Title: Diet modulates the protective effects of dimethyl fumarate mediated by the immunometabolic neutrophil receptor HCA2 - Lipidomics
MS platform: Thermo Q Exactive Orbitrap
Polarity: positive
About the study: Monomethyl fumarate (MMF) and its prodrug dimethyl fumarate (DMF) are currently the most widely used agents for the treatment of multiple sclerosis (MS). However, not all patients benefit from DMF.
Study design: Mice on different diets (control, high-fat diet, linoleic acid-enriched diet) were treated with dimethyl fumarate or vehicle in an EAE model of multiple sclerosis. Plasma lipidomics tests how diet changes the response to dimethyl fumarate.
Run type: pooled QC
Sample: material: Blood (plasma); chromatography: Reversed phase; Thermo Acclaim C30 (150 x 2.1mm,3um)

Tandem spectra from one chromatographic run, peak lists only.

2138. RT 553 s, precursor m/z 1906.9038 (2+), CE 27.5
pic 502.3313 / 85, pic 597.4866 / 554, pic 598.4886 / 96, pic 721.4807 / 451, pic 758.5756 / 400, pic 780.5524 / 999, pic 781.5580 / 231, pic 782.5638 / 83, pic 1539.1046 / 115, pic 3199.6594 / 85

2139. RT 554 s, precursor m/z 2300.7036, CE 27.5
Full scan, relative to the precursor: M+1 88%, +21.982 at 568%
pic 184.0740 / 999, pic 198.0890 / 60, pic 576.5078 / 51, pic 597.4883 / 201, pic 598.4880 / 123, pic 721.4785 / 117, pic 722.4850 / 117, pic 758.5782 / 84, pic 780.5504 / 127, pic 781.5590 / 125

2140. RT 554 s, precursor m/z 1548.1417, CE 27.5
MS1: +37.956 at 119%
pic 146.9816 / 117, pic 184.0739 / 999, pic 185.0777 / 60, pic 198.0904 / 37, pic 502.3317 / 37, pic 575.5045 / 49, pic 597.4857 / 128, pic 721.4830 / 50, pic 780.5519 / 47, pic 1018.0103 / 38

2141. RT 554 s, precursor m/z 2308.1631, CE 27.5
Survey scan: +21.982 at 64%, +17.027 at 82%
pic 184.0737 / 729, pic 198.0890 / 206, pic 508.6998 / 179, pic 575.5051 / 285, pic 597.4892 / 999, pic 598.4949 / 270, pic 692.9706 / 163, pic 721.4851 / 776, pic 780.5583 / 647, pic 781.5574 / 270

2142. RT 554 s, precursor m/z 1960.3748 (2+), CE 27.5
pic 575.5085 / 176, pic 597.4874 / 843, pic 598.4946 / 212, pic 623.5018 / 235, pic 721.4809 / 595, pic 722.4855 / 215, pic 747.4946 / 228, pic 780.5533 / 999, pic 781.5606 / 470, pic 806.5693 / 234

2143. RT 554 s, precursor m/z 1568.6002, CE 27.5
pic 125.0002 / 32, pic 146.9823 / 13, pic 184.0740 / 999, pic 185.0774 / 34, pic 198.0893 / 18, pic 784.5871 / 36

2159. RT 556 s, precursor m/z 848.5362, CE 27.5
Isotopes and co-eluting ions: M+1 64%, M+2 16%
pic 86.0967 / 309, pic 91.9530 / 182, pic 146.9823 / 999, pic 416.2572 / 26, pic 465.2355 / 48, pic 575.5054 / 288, pic 597.4874 / 837, pic 721.4808 / 326, pic 780.5508 / 204, pic 810.7280 / 27

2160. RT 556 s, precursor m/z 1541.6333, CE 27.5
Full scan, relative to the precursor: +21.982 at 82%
pic 125.0003 / 31, pic 146.9823 / 53, pic 184.0739 / 999, pic 185.0772 / 29, pic 198.0897 / 23, pic 597.4858 / 34, pic 598.4894 / 29, pic 722.4771 / 18, pic 758.5663 / 19, pic 782.5623 / 17

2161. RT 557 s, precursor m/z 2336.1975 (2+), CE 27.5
pic 597.4861 / 589, pic 598.4929 / 224, pic 623.5040 / 550, pic 721.4799 / 566, pic 722.4838 / 228, pic 747.4952 / 379, pic 780.5546 / 999, pic 781.5568 / 397, pic 806.5699 / 795, pic 807.5724 / 243

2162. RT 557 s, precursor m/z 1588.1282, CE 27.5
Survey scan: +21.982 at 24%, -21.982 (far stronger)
pic 146.9822 / 999, pic 597.4868 / 672, pic 598.4927 / 222, pic 621.4906 / 452, pic 623.5053 / 513, pic 647.5070 / 565, pic 721.4787 / 402, pic 771.4979 / 303, pic 780.5534 / 553, pic 781.5621 / 299

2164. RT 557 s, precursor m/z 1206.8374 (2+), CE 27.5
pic 575.5033 / 191, pic 597.4880 / 899, pic 598.4883 / 298, pic 623.4997 / 334, pic 721.4816 / 635, pic 722.4842 / 260, pic 747.4941 / 339, pic 780.5532 / 999, pic 781.5580 / 444, pic 806.5695 / 541

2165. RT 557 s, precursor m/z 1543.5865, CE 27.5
pic 125.0001 / 38, pic 184.0739 / 999, pic 185.0773 / 65, pic 198.0893 / 14, pic 758.5691 / 10, pic 784.5866 / 10

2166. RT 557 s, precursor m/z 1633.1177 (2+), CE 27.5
pic 597.4865 / 762, pic 598.4907 / 394, pic 623.5051 / 823, pic 624.5102 / 389, pic 721.4760 / 606, pic 747.4996 / 479, pic 780.5554 / 999, pic 781.5577 / 651, pic 806.5663 / 974, pic 807.5770 / 649

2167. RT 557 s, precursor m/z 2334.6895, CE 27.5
pic 184.0738 / 636, pic 597.4881 / 999, pic 598.4931 / 608, pic 623.5052 / 623, pic 721.4798 / 671, pic 722.4841 / 355, pic 747.4937 / 500, pic 780.5546 / 812, pic 781.5486 / 306, pic 1499.7499 / 350

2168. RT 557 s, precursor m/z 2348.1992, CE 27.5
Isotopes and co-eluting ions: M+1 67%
pic 198.0901 / 253, pic 597.4859 / 846, pic 623.5030 / 999, pic 624.5110 / 275, pic 721.4810 / 667, pic 747.4962 / 606, pic 780.5557 / 708, pic 781.5639 / 263, pic 806.5681 / 655, pic 807.5828 / 266

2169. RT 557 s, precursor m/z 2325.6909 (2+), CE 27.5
pic 597.4865 / 471, pic 598.4907 / 365, pic 623.5029 / 387, pic 721.4832 / 511, pic 722.4862 / 389, pic 780.5536 / 999, pic 781.5571 / 649, pic 782.5602 / 305, pic 806.5676 / 556, pic 807.5710 / 305

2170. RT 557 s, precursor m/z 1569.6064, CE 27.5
pic 125.0001 / 25, pic 184.0740 / 999, pic 185.0774 / 70, pic 198.0896 / 19, pic 784.5901 / 23, pic 785.5884 / 25

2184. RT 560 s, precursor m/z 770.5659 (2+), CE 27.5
pic 125.0003 / 23, pic 184.0740 / 999, pic 770.5646 / 17

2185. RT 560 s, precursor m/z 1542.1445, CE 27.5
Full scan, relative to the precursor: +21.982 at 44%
pic 125.0002 / 28, pic 184.0740 / 999, pic 185.0774 / 107, pic 186.0786 / 18, pic 198.0896 / 17, pic 758.5759 / 11, pic 759.5790 / 17

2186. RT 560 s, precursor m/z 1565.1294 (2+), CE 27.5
pic 597.4873 / 974, pic 598.4907 / 494, pic 623.5026 / 999, pic 624.5063 / 534, pic 721.4813 / 720, pic 747.4958 / 681, pic 780.5541 / 918, pic 781.5563 / 649, pic 806.5695 / 862, pic 807.5725 / 665

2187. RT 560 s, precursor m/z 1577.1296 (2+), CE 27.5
pic 597.4888 / 563, pic 601.5215 / 166, pic 623.5042 / 999, pic 624.5084 / 187, pic 721.4834 / 452, pic 722.4894 / 143, pic 747.4995 / 599, pic 780.5530 / 602, pic 806.5698 / 776, pic 807.5737 / 292

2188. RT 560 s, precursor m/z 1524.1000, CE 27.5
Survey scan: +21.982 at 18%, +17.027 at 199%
pic 125.0004 / 47, pic 126.7814 / 10, pic 184.0739 / 999, pic 184.0981 / 18, pic 185.0770 / 78, pic 249.7236 / 15, pic 273.3541 / 14, pic 455.5024 / 14, pic 758.5658 / 20, pic 1225.7505 / 14

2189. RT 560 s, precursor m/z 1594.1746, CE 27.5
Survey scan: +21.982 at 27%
pic 146.9821 / 193, pic 184.0739 / 999, pic 185.0767 / 105, pic 198.0896 / 71, pic 575.5062 / 64, pic 597.4879 / 115, pic 623.5011 / 165, pic 747.4938 / 87, pic 780.5578 / 90, pic 806.5701 / 85

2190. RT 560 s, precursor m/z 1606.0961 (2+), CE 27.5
pic 575.5062 / 151, pic 597.4868 / 723, pic 598.4911 / 96, pic 623.5030 / 168, pic 721.4803 / 656, pic 747.4943 / 140, pic 780.5546 / 999, pic 781.5539 / 145, pic 806.5717 / 236, pic 807.5739 / 92

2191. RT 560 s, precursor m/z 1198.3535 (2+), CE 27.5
pic 597.4893 / 168, pic 601.5217 / 178, pic 623.5030 / 999, pic 624.5069 / 197, pic 647.5068 / 147, pic 721.4847 / 132, pic 747.4962 / 550, pic 748.5008 / 127, pic 806.5672 / 652, pic 807.5809 / 130

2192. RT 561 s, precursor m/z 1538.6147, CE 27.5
pic 146.9822 / 697, pic 198.0892 / 60, pic 465.2377 / 38, pic 575.5045 / 285, pic 576.5092 / 27, pic 597.4872 / 999, pic 598.4938 / 67, pic 721.4800 / 481, pic 722.4771 / 34, pic 780.5533 / 429

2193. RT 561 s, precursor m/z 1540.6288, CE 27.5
pic 146.9822 / 276, pic 184.0739 / 999, pic 576.5088 / 53, pic 597.4861 / 168, pic 598.4906 / 184, pic 599.4938 / 63, pic 721.4813 / 77, pic 722.4857 / 87, pic 780.5491 / 61, pic 781.5609 / 76

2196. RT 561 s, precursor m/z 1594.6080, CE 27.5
pic 146.9824 / 290, pic 184.0739 / 999, pic 185.0766 / 115, pic 597.4916 / 150, pic 623.5047 / 222, pic 624.5074 / 70, pic 721.4832 / 101, pic 747.5015 / 153, pic 780.5486 / 78, pic 806.5728 / 80

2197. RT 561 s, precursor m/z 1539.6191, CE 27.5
pic 146.9822 / 999, pic 184.0737 / 286, pic 575.5040 / 210, pic 576.5082 / 154, pic 597.4868 / 931, pic 598.4905 / 656, pic 721.4794 / 422, pic 722.4841 / 360, pic 780.5521 / 338, pic 781.5570 / 324

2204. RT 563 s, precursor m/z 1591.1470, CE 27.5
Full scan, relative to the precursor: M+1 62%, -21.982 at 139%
pic 146.9823 / 785, pic 184.0739 / 315, pic 601.5206 / 283, pic 602.5288 / 166, pic 623.5038 / 999, pic 624.5067 / 651, pic 747.4962 / 440, pic 748.4965 / 320, pic 806.5688 / 385, pic 807.5719 / 237

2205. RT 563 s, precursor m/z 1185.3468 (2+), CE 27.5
pic 597.4865 / 546, pic 601.5201 / 232, pic 623.5032 / 999, pic 624.5076 / 285, pic 721.4813 / 312, pic 747.4957 / 583, pic 748.5021 / 187, pic 780.5541 / 494, pic 806.5699 / 672, pic 807.5716 / 240

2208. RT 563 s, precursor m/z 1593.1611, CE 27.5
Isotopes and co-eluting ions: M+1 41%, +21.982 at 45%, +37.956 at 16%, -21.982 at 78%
pic 146.9825 / 216, pic 184.0740 / 999, pic 185.0772 / 74, pic 597.4894 / 62, pic 623.4997 / 151, pic 624.5084 / 180, pic 625.5130 / 76, pic 747.4995 / 70, pic 806.5699 / 76, pic 807.5668 / 85

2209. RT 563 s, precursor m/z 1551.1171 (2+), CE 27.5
pic 575.5038 / 230, pic 597.4880 / 999, pic 623.5054 / 378, pic 721.4789 / 767, pic 747.4952 / 267, pic 780.5531 / 958, pic 784.5946 / 338, pic 785.5936 / 299, pic 806.5704 / 228, pic 1671.1198 / 218

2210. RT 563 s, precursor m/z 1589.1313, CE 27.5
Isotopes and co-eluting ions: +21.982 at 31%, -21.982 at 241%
pic 146.9822 / 999, pic 198.0899 / 228, pic 597.4846 / 558, pic 598.4922 / 210, pic 621.4894 / 522, pic 622.4932 / 306, pic 623.4977 / 578, pic 624.5080 / 263, pic 647.5068 / 387, pic 806.5682 / 280

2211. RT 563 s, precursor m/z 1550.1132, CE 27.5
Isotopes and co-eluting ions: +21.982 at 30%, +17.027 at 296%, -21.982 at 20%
pic 146.9823 / 37, pic 158.2950 / 21, pic 179.8176 / 23, pic 184.0740 / 999, pic 190.0425 / 22, pic 227.0659 / 22, pic 250.0854 / 24, pic 328.8703 / 28, pic 597.4879 / 49, pic 945.3588 / 29

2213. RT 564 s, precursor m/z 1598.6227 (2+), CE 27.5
pic 597.4861 / 659, pic 598.4894 / 265, pic 623.5012 / 495, pic 721.4832 / 373, pic 747.4991 / 493, pic 780.5576 / 999, pic 781.5438 / 266, pic 799.0088 / 185, pic 806.5723 / 774, pic 807.5670 / 242

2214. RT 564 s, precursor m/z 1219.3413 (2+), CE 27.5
pic 597.4888 / 539, pic 616.1078 / 153, pic 621.4896 / 215, pic 623.5032 / 999, pic 721.4811 / 459, pic 747.4946 / 691, pic 780.5562 / 473, pic 781.5598 / 168, pic 806.5679 / 891, pic 834.9761 / 154

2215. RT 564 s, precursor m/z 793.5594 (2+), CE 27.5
pic 184.0739 / 999, pic 185.0766 / 80, pic 526.3339 / 90, pic 610.4885 / 330, pic 793.5703 / 97, pic 1039.7563 / 88, pic 1297.0785 / 108, pic 1317.8237 / 101, pic 1520.8187 / 98, pic 1523.1404 / 92

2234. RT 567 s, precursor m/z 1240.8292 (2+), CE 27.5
pic 575.5022 / 317, pic 597.4904 / 847, pic 623.5052 / 462, pic 721.4855 / 370, pic 747.4990 / 467, pic 780.5555 / 999, pic 806.5802 / 570, pic 1175.1779 / 270, pic 1784.1576 / 256, pic 1830.6733 / 337

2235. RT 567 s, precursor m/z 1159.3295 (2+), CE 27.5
pic 169.9747 / 449, pic 184.0737 / 999, pic 186.6499 / 553, pic 218.4769 / 555, pic 310.1629 / 560, pic 356.0871 / 546, pic 521.7615 / 699, pic 613.6976 / 635, pic 1119.0726 / 692, pic 1182.4081 / 696

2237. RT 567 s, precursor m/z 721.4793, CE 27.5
pic 86.0967 / 35, pic 91.9513 / 44, pic 95.0923 / 13, pic 146.9819 / 72, pic 184.0739 / 999, pic 185.0777 / 154, pic 223.7782 / 11, pic 283.6935 / 11, pic 575.4957 / 19, pic 597.4852 / 32

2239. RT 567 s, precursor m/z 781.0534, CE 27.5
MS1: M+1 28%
pic 81.0702 / 37, pic 86.0967 / 348, pic 91.9517 / 46, pic 95.0860 / 42, pic 146.9822 / 999, pic 465.2382 / 32, pic 575.5045 / 160, pic 597.4876 / 444, pic 598.4912 / 66, pic 721.4789 / 93

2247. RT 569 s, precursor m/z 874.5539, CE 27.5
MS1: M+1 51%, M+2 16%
pic 86.0967 / 322, pic 91.9515 / 71, pic 95.0861 / 26, pic 146.9823 / 999, pic 465.2379 / 37, pic 601.5186 / 238, pic 623.5029 / 918, pic 623.6055 / 41, pic 747.4963 / 338, pic 806.5719 / 250

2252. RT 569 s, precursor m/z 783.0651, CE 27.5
pic 60.0812 / 12, pic 86.0967 / 59, pic 125.0002 / 14, pic 146.9822 / 31, pic 184.0741 / 999, pic 185.0772 / 16, pic 599.4940 / 15

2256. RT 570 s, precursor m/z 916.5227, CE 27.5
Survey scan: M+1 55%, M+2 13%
pic 86.0966 / 370, pic 91.9510 / 572, pic 146.9822 / 999, pic 229.9352 / 152, pic 575.5018 / 222, pic 597.4891 / 890, pic 721.4761 / 480, pic 780.5514 / 284, pic 889.7512 / 155, pic 894.2861 / 151

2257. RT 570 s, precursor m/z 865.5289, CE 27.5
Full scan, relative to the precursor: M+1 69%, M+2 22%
pic 86.0970 / 623, pic 90.9834 / 208, pic 91.9507 / 771, pic 146.9821 / 999, pic 201.7817 / 178, pic 575.5037 / 239, pic 597.4892 / 896, pic 682.5493 / 856, pic 721.4772 / 454, pic 780.5528 / 182

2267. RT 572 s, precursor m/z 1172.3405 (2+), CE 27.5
pic 443.3148 / 295, pic 548.6492 / 321, pic 597.4891 / 999, pic 623.5024 / 554, pic 721.4834 / 474, pic 780.5549 / 473, pic 781.5700 / 298, pic 1229.8030 / 349, pic 1280.0637 / 382, pic 2120.9944 / 382

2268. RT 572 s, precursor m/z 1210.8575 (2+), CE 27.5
pic 623.5032 / 541, pic 647.5065 / 999, pic 648.5096 / 495, pic 649.5190 / 414, pic 771.4912 / 514, pic 772.4988 / 568, pic 775.5969 / 311, pic 830.5616 / 418, pic 831.5773 / 543, pic 1569.5751 / 397

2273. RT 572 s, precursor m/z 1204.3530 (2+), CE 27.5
pic 276.6481 / 488, pic 313.3922 / 452, pic 474.6920 / 494, pic 592.5334 / 600, pic 597.4948 / 999, pic 623.5076 / 692, pic 857.5054 / 639, pic 868.6669 / 603, pic 1101.1100 / 706, pic 1622.6116 / 607

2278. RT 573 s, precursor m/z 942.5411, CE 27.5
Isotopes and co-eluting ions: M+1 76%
pic 86.0968 / 194, pic 91.9509 / 999, pic 146.9823 / 431, pic 230.8006 / 210, pic 293.3506 / 199, pic 623.5040 / 459, pic 806.5753 / 296

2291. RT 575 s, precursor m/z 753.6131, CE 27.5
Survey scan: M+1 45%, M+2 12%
pic 86.0967 / 31, pic 91.9541 / 13, pic 184.0740 / 999

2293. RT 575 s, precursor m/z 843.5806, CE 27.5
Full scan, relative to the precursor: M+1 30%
pic 86.0967 / 253, pic 91.9476 / 73, pic 91.9538 / 157, pic 146.9822 / 575, pic 184.0739 / 999, pic 185.0772 / 90, pic 570.5450 / 120, pic 592.5316 / 504, pic 716.5312 / 210, pic 775.5923 / 190

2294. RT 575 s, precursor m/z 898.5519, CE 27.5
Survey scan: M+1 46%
pic 86.0968 / 250, pic 91.9503 / 510, pic 146.9821 / 378, pic 191.8255 / 72, pic 625.5205 / 129, pic 647.5032 / 999, pic 685.5755 / 69, pic 771.4967 / 373, pic 830.5649 / 120, pic 890.9278 / 75

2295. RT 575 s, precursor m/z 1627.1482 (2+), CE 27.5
pic 275.6924 / 584, pic 350.9043 / 618, pic 383.6891 / 615, pic 623.5090 / 999, pic 781.9598 / 675, pic 830.5787 / 765, pic 990.9193 / 686, pic 1505.6318 / 911, pic 1983.1757 / 846, pic 2955.4780 / 956

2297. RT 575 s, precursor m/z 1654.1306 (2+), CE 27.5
pic 280.1190 / 473, pic 281.5658 / 428, pic 504.8872 / 576, pic 562.9925 / 548, pic 623.5034 / 999, pic 647.5065 / 674, pic 942.4542 / 730, pic 1006.3577 / 663

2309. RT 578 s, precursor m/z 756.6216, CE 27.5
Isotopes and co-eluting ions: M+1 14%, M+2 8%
pic 60.0811 / 10, pic 86.0967 / 44, pic 87.1001 / 13, pic 91.9499 / 14, pic 125.0002 / 14, pic 184.0740 / 999, pic 185.0775 / 360, pic 186.0784 / 270, pic 187.0818 / 38

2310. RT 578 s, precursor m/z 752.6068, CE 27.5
pic 86.0968 / 31, pic 91.9526 / 18, pic 125.0002 / 12, pic 184.0741 / 999

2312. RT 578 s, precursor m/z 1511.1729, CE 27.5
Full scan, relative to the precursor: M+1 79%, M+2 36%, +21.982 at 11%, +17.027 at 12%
pic 125.0003 / 30, pic 184.0739 / 999, pic 185.0766 / 12, pic 198.0891 / 18, pic 753.6166 / 18, pic 758.5704 / 21

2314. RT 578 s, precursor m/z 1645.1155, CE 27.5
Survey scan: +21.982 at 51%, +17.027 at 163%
pic 124.9998 / 47, pic 184.0740 / 999, pic 185.0765 / 74, pic 222.3940 / 22, pic 227.2868 / 23, pic 237.4137 / 23, pic 301.7039 / 27, pic 382.6983 / 23, pic 884.8186 / 29, pic 1093.8976 / 35

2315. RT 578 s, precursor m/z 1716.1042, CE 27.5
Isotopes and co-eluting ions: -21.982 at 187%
pic 146.9830 / 340, pic 184.0738 / 214, pic 601.5253 / 217, pic 623.5028 / 999, pic 624.5075 / 360, pic 747.4951 / 288, pic 747.9196 / 219, pic 748.5084 / 210, pic 806.5610 / 242, pic 841.1999 / 199

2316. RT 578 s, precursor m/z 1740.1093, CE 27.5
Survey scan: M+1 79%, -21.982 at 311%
pic 146.9820 / 345, pic 371.0768 / 174, pic 385.9483 / 159, pic 518.6257 / 155, pic 647.5011 / 999, pic 648.5094 / 443, pic 771.4958 / 436, pic 772.5005 / 305, pic 828.9284 / 165, pic 830.5768 / 255

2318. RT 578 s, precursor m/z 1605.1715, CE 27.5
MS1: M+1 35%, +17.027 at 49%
pic 142.9351 / 51, pic 184.0739 / 999, pic 185.0773 / 79, pic 215.8297 / 55, pic 575.5026 / 90, pic 576.5060 / 91, pic 612.7682 / 90, pic 635.0544 / 83, pic 732.8726 / 80

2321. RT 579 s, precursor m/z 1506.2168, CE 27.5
pic 124.9999 / 25, pic 184.0740 / 999, pic 185.0777 / 13, pic 198.0897 / 17, pic 753.6173 / 48

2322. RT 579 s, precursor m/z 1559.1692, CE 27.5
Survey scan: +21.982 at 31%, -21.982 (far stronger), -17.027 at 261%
pic 146.9820 / 571, pic 184.0742 / 999, pic 592.5317 / 532, pic 623.4995 / 595, pic 716.5228 / 272, pic 747.5031 / 262, pic 775.5963 / 270, pic 806.5696 / 308, pic 1094.8250 / 150, pic 1319.0013 / 175

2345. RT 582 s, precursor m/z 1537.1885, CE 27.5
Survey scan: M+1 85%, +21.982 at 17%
pic 125.0002 / 24, pic 184.0740 / 999, pic 198.0900 / 14, pic 753.6092 / 20, pic 784.5777 / 21

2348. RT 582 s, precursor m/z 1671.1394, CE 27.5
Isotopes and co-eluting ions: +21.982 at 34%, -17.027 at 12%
pic 124.9995 / 40, pic 146.9821 / 16, pic 184.0739 / 999, pic 727.2416 / 16, pic 745.7139 / 15, pic 772.8276 / 16, pic 784.5903 / 39, pic 856.8117 / 16, pic 887.5276 / 15, pic 1074.8967 / 17

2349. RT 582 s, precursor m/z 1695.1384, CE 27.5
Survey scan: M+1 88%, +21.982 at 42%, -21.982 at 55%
pic 125.0000 / 35, pic 146.9821 / 100, pic 184.0739 / 999, pic 623.5033 / 94, pic 624.5026 / 81, pic 625.5135 / 30, pic 747.5023 / 54, pic 748.5015 / 67, pic 807.5705 / 61, pic 808.5858 / 39

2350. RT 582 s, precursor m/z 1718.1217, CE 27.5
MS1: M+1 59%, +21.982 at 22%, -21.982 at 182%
pic 146.9823 / 351, pic 184.0734 / 237, pic 623.5060 / 124, pic 625.5137 / 144, pic 647.5030 / 999, pic 648.5075 / 560, pic 771.4968 / 352, pic 772.5010 / 175, pic 830.5709 / 160, pic 831.5819 / 140

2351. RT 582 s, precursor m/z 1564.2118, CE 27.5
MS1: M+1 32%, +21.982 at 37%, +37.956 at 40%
pic 124.9996 / 35, pic 146.9814 / 64, pic 184.0740 / 999, pic 185.0768 / 96, pic 597.4881 / 75, pic 623.5043 / 77, pic 721.4817 / 39, pic 747.4952 / 39, pic 780.5560 / 57, pic 806.5817 / 36

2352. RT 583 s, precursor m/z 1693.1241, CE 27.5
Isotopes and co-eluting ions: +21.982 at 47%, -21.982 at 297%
pic 146.9824 / 473, pic 184.0738 / 277, pic 491.2600 / 103, pic 601.5214 / 204, pic 623.5035 / 999, pic 747.4943 / 461, pic 806.5613 / 352, pic 1556.7190 / 113, pic 1672.5270 / 104, pic 1688.9945 / 96

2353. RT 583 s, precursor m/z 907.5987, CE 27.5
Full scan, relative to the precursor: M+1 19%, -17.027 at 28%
pic 91.9477 / 405, pic 91.9542 / 999, pic 431.3915 / 163, pic 555.2406 / 194, pic 577.2770 / 186

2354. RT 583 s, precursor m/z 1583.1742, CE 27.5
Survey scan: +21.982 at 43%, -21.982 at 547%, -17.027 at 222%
pic 146.9823 / 999, pic 184.0743 / 974, pic 592.5289 / 511, pic 647.5022 / 971, pic 648.5098 / 562, pic 662.1732 / 278, pic 716.5298 / 318, pic 771.4944 / 497, pic 772.5052 / 309, pic 775.5982 / 487

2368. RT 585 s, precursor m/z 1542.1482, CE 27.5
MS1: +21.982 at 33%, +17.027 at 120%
pic 146.9817 / 26, pic 184.0739 / 999, pic 234.0500 / 29, pic 1444.4030 / 30

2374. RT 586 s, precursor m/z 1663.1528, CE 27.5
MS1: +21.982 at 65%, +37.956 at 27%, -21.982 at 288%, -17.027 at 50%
pic 146.9823 / 825, pic 448.0902 / 338, pic 570.5436 / 391, pic 582.1380 / 342, pic 592.5349 / 999, pic 593.5428 / 423, pic 647.5110 / 360, pic 716.5327 / 632, pic 775.6051 / 400, pic 1196.2606 / 389

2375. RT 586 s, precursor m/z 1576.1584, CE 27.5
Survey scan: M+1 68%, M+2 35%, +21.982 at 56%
pic 110.8826 / 44, pic 115.2224 / 51, pic 146.9819 / 192, pic 155.6628 / 45, pic 184.0739 / 999, pic 359.9018 / 71, pic 377.7267 / 74, pic 407.6374 / 83, pic 647.5086 / 116, pic 1246.0752 / 96

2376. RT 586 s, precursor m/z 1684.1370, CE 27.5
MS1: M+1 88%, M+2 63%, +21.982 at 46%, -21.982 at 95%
pic 146.9818 / 999, pic 184.0737 / 574, pic 592.5272 / 517, pic 633.3943 / 317, pic 649.5173 / 266, pic 671.2419 / 310, pic 748.5015 / 302, pic 832.5800 / 296, pic 843.2239 / 321, pic 1418.1044 / 307

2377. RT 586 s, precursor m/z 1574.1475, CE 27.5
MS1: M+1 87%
pic 146.9821 / 192, pic 170.5839 / 89, pic 174.2143 / 88, pic 184.0737 / 999, pic 358.8541 / 124, pic 587.6891 / 132, pic 623.0097 / 198, pic 1067.5576 / 147, pic 1118.6802 / 157

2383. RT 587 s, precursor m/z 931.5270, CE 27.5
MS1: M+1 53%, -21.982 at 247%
pic 91.9485 / 42, pic 91.9545 / 30, pic 268.9794 / 43, pic 286.9583 / 26, pic 286.9912 / 999, pic 287.0239 / 29, pic 305.0022 / 37, pic 326.3354 / 20, pic 819.7805 / 22, pic 931.5349 / 170

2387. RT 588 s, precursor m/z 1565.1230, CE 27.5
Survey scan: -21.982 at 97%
pic 146.9822 / 523, pic 184.0740 / 999, pic 585.6497 / 156, pic 597.4874 / 254, pic 623.5078 / 337, pic 624.5069 / 331, pic 780.5542 / 247, pic 781.5677 / 179, pic 807.5762 / 208, pic 1324.5920 / 241

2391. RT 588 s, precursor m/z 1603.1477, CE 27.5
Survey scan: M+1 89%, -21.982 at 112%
pic 146.9817 / 788, pic 184.0739 / 999, pic 209.6009 / 230, pic 353.6388 / 288, pic 369.0224 / 256, pic 381.5583 / 243, pic 406.7808 / 261, pic 623.5055 / 444, pic 635.5047 / 445, pic 1276.5782 / 377

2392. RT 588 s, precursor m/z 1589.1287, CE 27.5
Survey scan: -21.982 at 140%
pic 146.9820 / 642, pic 159.6102 / 190, pic 184.0742 / 999, pic 220.1524 / 196, pic 293.8427 / 185, pic 340.5471 / 269, pic 416.9173 / 214, pic 778.0735 / 232, pic 979.5203 / 296, pic 1191.3358 / 287

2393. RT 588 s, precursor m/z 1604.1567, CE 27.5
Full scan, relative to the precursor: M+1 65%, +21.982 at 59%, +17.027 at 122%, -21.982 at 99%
pic 146.9821 / 283, pic 184.0735 / 999, pic 452.6490 / 150, pic 554.2733 / 178, pic 623.5020 / 215, pic 668.0177 / 188, pic 761.4969 / 186, pic 808.6086 / 181, pic 862.1218 / 197, pic 922.7982 / 205

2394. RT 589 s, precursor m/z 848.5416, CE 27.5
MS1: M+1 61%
pic 86.0969 / 439, pic 91.9528 / 414, pic 146.9822 / 791, pic 162.9566 / 259, pic 184.0737 / 235, pic 553.6860 / 105, pic 575.5034 / 290, pic 597.4880 / 999, pic 721.4773 / 470, pic 780.5533 / 178

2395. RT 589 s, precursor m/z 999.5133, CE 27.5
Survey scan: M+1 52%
pic 91.9510 / 503, pic 116.1035 / 85, pic 146.9818 / 90, pic 172.0219 / 100, pic 286.9908 / 999, pic 426.2717 / 99, pic 474.8813 / 102, pic 931.5432 / 483

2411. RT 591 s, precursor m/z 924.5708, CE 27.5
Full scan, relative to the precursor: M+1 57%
pic 86.0968 / 213, pic 91.9492 / 329, pic 91.9555 / 97, pic 146.9826 / 368, pic 610.9706 / 60, pic 651.5397 / 69, pic 673.5182 / 999, pic 734.8939 / 56, pic 797.5127 / 260, pic 856.5870 / 79

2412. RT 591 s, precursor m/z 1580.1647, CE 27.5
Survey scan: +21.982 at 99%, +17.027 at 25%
pic 115.1587 / 46, pic 124.8731 / 45, pic 146.9820 / 145, pic 150.4579 / 57, pic 154.7440 / 67, pic 168.2748 / 60, pic 184.0741 / 999, pic 236.0901 / 80, pic 699.9536 / 104, pic 1422.7682 / 108

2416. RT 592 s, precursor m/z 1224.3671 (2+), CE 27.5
pic 175.9209 / 400, pic 189.6192 / 362, pic 239.8640 / 381, pic 264.9293 / 396, pic 512.2211 / 505, pic 623.5012 / 999, pic 674.5211 / 705, pic 773.0472 / 601, pic 1128.3649 / 589, pic 2271.8503 / 801

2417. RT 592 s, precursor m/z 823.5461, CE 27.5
pic 60.0813 / 12, pic 86.0967 / 42, pic 91.9540 / 24, pic 162.9565 / 30, pic 184.0740 / 999, pic 185.0774 / 115, pic 820.4947 / 12

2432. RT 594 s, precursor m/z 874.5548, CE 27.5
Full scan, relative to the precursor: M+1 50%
pic 86.0967 / 274, pic 91.9507 / 86, pic 146.9822 / 768, pic 313.2769 / 24, pic 491.2554 / 25, pic 601.5209 / 193, pic 623.5030 / 999, pic 623.6063 / 45, pic 747.4953 / 319, pic 806.5712 / 225

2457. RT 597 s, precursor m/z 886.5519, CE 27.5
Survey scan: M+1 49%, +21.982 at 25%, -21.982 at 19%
pic 86.0967 / 194, pic 91.9497 / 191, pic 146.9822 / 293, pic 184.0743 / 307, pic 283.0198 / 999, pic 284.0236 / 177, pic 604.5391 / 116, pic 635.5041 / 664, pic 759.4938 / 284, pic 818.5701 / 95

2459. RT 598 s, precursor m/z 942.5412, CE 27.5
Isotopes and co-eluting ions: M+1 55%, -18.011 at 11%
pic 86.0967 / 291, pic 91.9536 / 534, pic 146.9823 / 737, pic 306.9517 / 156, pic 491.0225 / 174, pic 541.5762 / 173, pic 623.5003 / 999, pic 747.4952 / 240, pic 806.5707 / 278

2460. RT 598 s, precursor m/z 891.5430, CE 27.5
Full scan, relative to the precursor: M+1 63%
pic 86.0967 / 278, pic 91.9506 / 999, pic 108.0750 / 263, pic 146.9823 / 837, pic 200.1654 / 269, pic 424.4147 / 325, pic 601.5220 / 394, pic 623.4986 / 912, pic 747.4850 / 443, pic 755.5281 / 906

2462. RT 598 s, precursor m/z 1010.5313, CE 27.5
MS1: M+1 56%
pic 86.0969 / 217, pic 91.9515 / 999, pic 138.1619 / 179, pic 146.9824 / 600, pic 176.7931 / 167, pic 349.6599 / 175, pic 623.4988 / 526, pic 678.5085 / 184, pic 747.4904 / 366, pic 806.5676 / 453

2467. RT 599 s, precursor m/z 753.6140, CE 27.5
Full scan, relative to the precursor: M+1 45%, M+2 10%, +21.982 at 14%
pic 60.0813 / 13, pic 86.0967 / 31, pic 91.9510 / 11, pic 184.0740 / 999

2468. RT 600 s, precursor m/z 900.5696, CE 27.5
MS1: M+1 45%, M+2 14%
pic 86.0967 / 343, pic 91.9492 / 158, pic 91.9546 / 153, pic 146.9826 / 785, pic 532.3033 / 87, pic 627.5311 / 234, pic 649.5196 / 999, pic 696.8738 / 112, pic 773.5067 / 371, pic 832.5762 / 198

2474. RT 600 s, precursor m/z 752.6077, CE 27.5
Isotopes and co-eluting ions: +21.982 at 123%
pic 56.9053 / 11, pic 57.0703 / 15, pic 71.0859 / 14, pic 85.1013 / 15, pic 86.0966 / 35, pic 91.9542 / 21, pic 184.0740 / 999, pic 328.8670 / 12, pic 532.6887 / 16, pic 638.8525 / 14

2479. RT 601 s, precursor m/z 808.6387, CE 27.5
pic 86.0967 / 45, pic 125.0002 / 14, pic 146.9822 / 11, pic 184.0740 / 999, pic 185.0772 / 18

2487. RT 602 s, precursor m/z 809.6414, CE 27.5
pic 60.0811 / 10, pic 86.0967 / 42, pic 125.0001 / 12, pic 184.0740 / 999, pic 185.0774 / 128

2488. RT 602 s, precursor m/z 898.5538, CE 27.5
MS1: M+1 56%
pic 86.0966 / 242, pic 91.9516 / 768, pic 146.9821 / 466, pic 332.1433 / 188, pic 581.3942 / 201, pic 647.4929 / 999, pic 735.2734 / 185, pic 771.4881 / 378, pic 774.0901 / 186, pic 830.5601 / 204

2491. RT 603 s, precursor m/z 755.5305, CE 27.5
pic 76.0667 / 13, pic 86.0967 / 26, pic 91.9491 / 25, pic 91.9542 / 15, pic 184.0739 / 999, pic 185.0775 / 262, pic 186.0784 / 115, pic 353.8568 / 14, pic 513.3083 / 16, pic 755.5327 / 63
